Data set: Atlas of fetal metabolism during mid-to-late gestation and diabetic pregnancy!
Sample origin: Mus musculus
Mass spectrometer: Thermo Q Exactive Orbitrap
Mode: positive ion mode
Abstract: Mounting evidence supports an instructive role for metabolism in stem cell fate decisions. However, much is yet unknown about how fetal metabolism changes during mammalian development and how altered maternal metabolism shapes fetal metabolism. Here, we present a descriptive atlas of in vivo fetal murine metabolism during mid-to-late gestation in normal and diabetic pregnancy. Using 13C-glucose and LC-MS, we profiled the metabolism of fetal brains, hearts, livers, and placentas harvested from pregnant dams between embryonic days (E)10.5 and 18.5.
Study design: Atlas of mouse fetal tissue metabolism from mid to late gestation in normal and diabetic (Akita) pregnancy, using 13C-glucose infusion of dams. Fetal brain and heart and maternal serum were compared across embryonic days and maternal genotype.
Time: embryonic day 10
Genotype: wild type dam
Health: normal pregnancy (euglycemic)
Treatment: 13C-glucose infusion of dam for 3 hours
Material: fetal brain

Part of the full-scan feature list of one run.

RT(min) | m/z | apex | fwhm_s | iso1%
4.43 | 124.0965 | 2.7e4 | 117 | -
4.43 | 201.1225 | 2.6e4 | 54 | -
4.43 | 178.0852 | 2.3e4 | 33 | -
4.43 | 301.1691 | 2.3e4 | 32 | -
4.43 | 326.1791 | 1.9e4 | 19 | -
4.43 | 144.1198 | 1.6e4 | 13 | -
4.43 | 120.0439 | 1.6e4 | 13 | -
4.48 | 192.0645 | 2.6e5 | 26 | 13
4.48 | 420.1775 | 1.5e5 | 22 | 19
4.48 | 197.1121 | 7.6e4 | 16 | -
4.48 | 136.0750 | 7.2e4 | 29 | -
4.48 | 307.0916 | 4.6e4 | 22 | -
4.48 | 255.2165 | 3.9e4 | 23 | -
4.48 | 203.8915 | 3.9e4 | 22 | -
4.48 | 256.0953 | 3.8e4 | 26 | -
4.48 | 102.0912 | 3.8e4 | 114 | -
4.48 | 120.1015 | 3.2e4 | 13 | -
4.48 | 161.0913 | 3.2e4 | 35 | -
4.48 | 427.1794 | 2.8e4 | 19 | -
4.48 | 263.1950 | 2.2e4 | 13 | -
4.48 | 175.0008 | 1.8e4 | 17 | -
4.54 | 231.0727 | 3.0e5 | 29 | 12
4.54 | 132.0962 | 2.6e5 | 38 | -
4.54 | 205.1199 | 1.9e5 | 16 | -
4.54 | 130.0493 | 1.8e5 | 51 | 15
4.54 | 133.0985 | 1.5e5 | 45 | -
4.54 | 222.1063 | 1.5e5 | 35 | -
4.54 | 350.1901 | 1.4e5 | 29 | 32
4.54 | 204.0450 | 1.3e5 | 13 | -
4.54 | 76.0760 | 1.3e5 | 32 | -
4.54 | 342.3093 | 1.2e5 | 19 | -
4.54 | 204.1603 | 7.6e4 | 35 | -
4.54 | 132.1409 | 7.4e4 | 51 | -
4.54 | 514.3092 | 6.8e4 | 32 | -
4.54 | 240.1078 | 4.4e4 | 36 | -
4.54 | 257.0519 | 4.4e4 | 32 | -
4.54 | 353.1999 | 3.8e4 | 19 | -
4.54 | 416.2035 | 3.4e4 | 16 | -
4.54 | 618.3878 | 3.0e4 | 26 | -
4.54 | 152.0698 | 2.9e4 | 19 | -
4.54 | 387.0842 | 2.8e4 | 29 | -
4.54 | 175.9980 | 2.5e4 | 16 | -
4.54 | 135.0661 | 2.2e4 | 105 | -
4.54 | 163.0858 | 2.1e4 | 16 | -
4.59 | 132.0959 | 2.9e5 | 26 | -
4.59 | 370.2315 | 2.6e5 | 38 | 18
4.59 | 241.0781 | 2.2e5 | 32 | 26
4.59 | 204.1061 | 1.3e5 | 29 | -
4.59 | 233.1120 | 1.2e5 | 32 | -
4.59 | 102.0661 | 9.3e4 | 32 | -
4.59 | 132.1424 | 9.2e4 | 19 | -
4.59 | 204.1464 | 8.9e4 | 35 | -
4.59 | 198.0863 | 8.1e4 | 32 | -
4.59 | 126.0771 | 7.2e4 | 35 | -
4.59 | 190.0814 | 6.1e4 | 32 | -
4.59 | 244.0881 | 4.7e4 | 32 | -
4.59 | 247.0466 | 4.7e4 | 29 | -
4.59 | 322.1590 | 4.1e4 | 29 | -
4.59 | 121.0571 | 3.9e4 | 16 | -
4.59 | 269.1421 | 3.6e4 | 22 | -
4.59 | 146.1644 | 2.9e4 | 26 | -
4.59 | 452.1642 | 2.4e4 | 16 | -
4.59 | 165.0856 | 2.4e4 | 13 | -
4.64 | 119.0826 | 1.8e5 | 13 | -
4.64 | 85.0278 | 1.8e5 | 35 | -
4.64 | 187.1068 | 1.3e5 | 29 | -
4.64 | 132.0910 | 1.1e5 | 19 | -
4.64 | 132.0945 | 9.3e4 | 29 | -
4.64 | 132.1116 | 9.3e4 | 29 | -
4.64 | 134.1080 | 8.6e4 | 42 | -
4.64 | 204.3546 | 5.4e4 | 41 | -
4.64 | 203.8882 | 4.1e4 | 29 | -
4.64 | 413.1386 | 3.9e4 | 29 | -
4.64 | 197.9798 | 2.6e4 | 26 | -
4.64 | 345.1835 | 2.3e4 | 22 | -
4.69 | 186.1116 | 2.3e5 | 32 | -
4.69 | 205.1201 | 2.1e5 | 35 | -
4.69 | 204.1415 | 1.8e5 | 19 | -
4.69 | 154.9894 | 1.5e5 | 29 | -
4.69 | 204.0994 | 9.9e4 | 32 | -
4.69 | 145.0488 | 9.3e4 | 29 | -
4.69 | 204.0817 | 8.4e4 | 42 | -
4.69 | 122.0686 | 5.7e4 | 22 | -
4.69 | 204.0417 | 5.7e4 | 13 | -
4.69 | 202.1177 | 3.6e4 | 34 | -
4.69 | 210.0780 | 3.3e4 | 38 | -
4.75 | 132.1184 | 3.0e5 | 28 | -
4.75 | 132.1064 | 2.9e5 | 42 | -
4.75 | 132.1071 | 2.8e5 | 9 | -
4.75 | 204.1036 | 1.4e5 | 31 | -
4.75 | 132.1089 | 1.0e5 | 16 | -
4.75 | 445.1620 | 8.2e4 | 45 | -
4.75 | 136.0209 | 6.4e4 | 211 | -
4.75 | 155.0442 | 5.9e4 | 44 | -
4.75 | 101.0709 | 5.1e4 | 167 | -
4.75 | 319.0528 | 4.0e4 | 22 | -
4.75 | 255.0936 | 3.6e4 | 22 | -
4.75 | 292.1487 | 3.5e4 | 28 | -
4.80 | 150.0383 | 2.1e5 | 25 | -
4.80 | 321.2000 | 1.8e5 | 19 | 17
